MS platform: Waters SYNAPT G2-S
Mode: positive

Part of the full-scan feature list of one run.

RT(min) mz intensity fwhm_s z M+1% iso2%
18.07 281.188 5.6e2 37 - - -
18.07 237.079 5.2e2 82 - - -
18.07 431.392 5.1e2 118 - - -
18.07 609.388 5.1e2 57 - - -
18.07 369.351 4.9e2 54 - - -
18.07 250.180 4.0e2 62 - - -
18.07 684.563 3.4e2 45 - - -
18.15 538.163 2.4e3 233 - - -
18.15 210.186 1.1e3 177 - - -
18.15 415.252 1.1e3 221 - - -
18.15 309.188 8.7e2 66 - - -
18.15 796.732 7.4e2 111 1 70 -
18.15 207.186 6.9e2 69 - - -
18.15 279.206 5.3e2 86 - - -
18.15 211.183 5.2e2 41 - - -
18.15 236.165 5.1e2 74 - - -
18.15 549.478 4.1e2 24 - - -
18.15 842.666 4.0e2 37 - - -
18.15 228.233 3.7e2 57 - - -
18.20 296.295 1.5e3 275 - - -
18.20 283.263 9.6e2 213 - - -
18.20 752.246 8.0e2 73 - - -
18.20 441.322 7.4e2 164 - - -
18.20 752.632 7.3e2 20 - - -
18.20 824.760 6.4e2 99 - - -
18.20 552.506 5.0e2 36 - - -
18.20 776.572 4.5e2 44 - - -
18.20 681.491 4.0e2 57 - - -
18.26 371.227 1.5e3 229 - - -
18.26 603.539 9.7e2 20 - - -
18.26 186.186 7.8e2 110 - - -
18.26 399.359 6.5e2 78 - - -
18.26 584.473 5.9e2 74 - - -
18.26 521.456 5.4e2 20 - - -
18.26 640.535 5.0e2 44 - - -
18.26 482.405 4.6e2 37 - - -
18.26 283.180 4.3e2 25 - - -
18.26 272.257 3.2e2 42 - - -
18.34 608.386 1.0e3 152 - - -
18.34 668.623 9.6e2 81 - - -
